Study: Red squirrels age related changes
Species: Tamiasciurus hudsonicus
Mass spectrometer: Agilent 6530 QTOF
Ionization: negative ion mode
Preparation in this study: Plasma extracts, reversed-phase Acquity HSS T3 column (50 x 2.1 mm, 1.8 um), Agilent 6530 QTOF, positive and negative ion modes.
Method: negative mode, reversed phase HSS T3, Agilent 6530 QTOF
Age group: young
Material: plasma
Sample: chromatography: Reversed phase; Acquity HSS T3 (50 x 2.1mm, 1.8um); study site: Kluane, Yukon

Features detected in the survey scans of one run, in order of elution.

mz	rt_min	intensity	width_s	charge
145.086	8.45	2.6e3	7	-
343.138	8.48	1.7e3	10	-
175.023	8.49	2.4e3	33	-
229.017	8.49	1.8e3	8	-
157.087	8.51	1.7e3	6	-
291.179	8.51	1.6e3	6	-
291.182	8.52	1.9e3	3	-
257.012	8.52	1.8e3	5	-
171.066	8.56	1.6e3	11	-
403.093	8.61	1.1e4	4	1
481.109	8.61	4.2e3	3	1
771.216	8.61	2.1e3	3	-
471.074	8.61	2.0e3	2	-
819.143	8.62	3.6e3	7	-
508.977	8.62	3.3e3	7	-
775.228	8.62	3.0e3	8	1
816.142	8.63	1.1e4	8	1
506.980	8.63	3.3e3	7	-
435.162	8.63	2.0e3	7	-
509.972	8.64	4.0e3	7	1
693.622	8.65	5.6e3	3	-
391.140	8.65	5.0e3	7	1
729.234	8.65	1.7e3	6	1
239.144	8.66	9.0e3	6	1
521.239	8.66	5.8e3	6	1
143.086	8.66	5.1e3	5	1
471.008	8.66	3.5e3	11	1
221.134	8.66	2.8e3	7	1
283.134	8.66	2.5e3	7	1
443.107	8.66	2.2e3	8	1
408.130	8.67	2.6e3	6	1
820.142	8.67	2.3e3	7	1
818.140	8.68	8.8e3	8	-
175.097	8.69	4.9e3	8	1
782.223	8.70	2.1e3	4	-
475.092	8.71	4.3e3	10	1
405.094	8.71	3.5e3	9	-
481.109	8.71	4.6e3	6	1
471.075	8.72	2.4e3	6	1
201.113	8.74	2.0e3	7	-
187.097	8.75	2.1e3	6	-
550.209	8.75	1.7e3	5	1
439.107	8.79	2.0e3	6	1
377.181	8.80	2.4e3	8	1
405.118	8.83	6.4e3	5	1
535.181	8.83	3.7e3	5	1
223.064	8.84	2.0e3	5	-
265.119	8.85	1.9e3	5	-
145.087	8.86	3.6e3	7	-
982.995	8.86	2.3e3	3	-
151.040	8.86	2.2e3	6	-
217.107	8.88	2.4e3	8	-
236.093	8.89	7.2e3	6	1
255.822	8.89	2.0e3	17	-
143.071	8.90	2.3e3	10	-
291.181	8.91	2.0e3	5	-
957.968	8.92	1.9e3	12	1
207.836	8.93	1.8e3	17	-
257.819	8.94	1.9e3	17	-
325.093	8.98	3.6e3	5	1
248.093	8.99	2.3e3	7	-
197.023	8.99	1.7e3	14	-
361.150	9.02	2.2e3	6	-
179.060	9.02	1.8e3	7	-
309.045	9.03	2.9e3	6	1
159.102	9.05	5.0e3	5	1
717.290	9.06	8.9e3	4	1
483.124	9.06	3.5e3	6	1
473.023	9.06	2.7e3	5	1
473.094	9.06	2.3e3	6	-
785.235	9.06	1.7e3	4	-
405.112	9.07	9.6e3	6	1
477.107	9.07	2.6e3	6	1
227.128	9.16	2.2e3	5	-
967.004	9.16	3.5e3	40	1
493.172	9.24	1.9e3	5	-
603.177	9.25	1.7e3	6	-
197.022	9.26	2.0e3	92	-
525.234	9.27	2.9e3	6	-
164.927	9.28	1.7e3	13	-
982.994	9.31	3.1e3	3	-
248.960	9.31	1.7e3	10	-
529.265	9.33	6.4e3	6	1
425.182	9.42	3.1e3	5	1
982.989	9.46	2.9e3	2	1
140.986	9.48	3.4e3	498	-
401.182	9.48	2.5e3	6	1
215.128	9.51	2.0e3	5	-
529.266	9.51	3.4e3	5	1
370.123	9.52	1.8e3	9	-
369.119	9.55	9.2e3	8	-
345.134	9.55	2.2e3	7	1
525.234	9.62	3.6e3	6	1
401.171	9.62	2.3e3	5	-
453.120	9.64	1.9e3	6	1
345.153	9.65	2.6e3	4	1
319.140	9.65	1.9e3	11	1
533.167	9.67	2.5e3	5	-
531.282	9.69	2.1e3	5	1
175.097	9.70	6.1e3	6	1
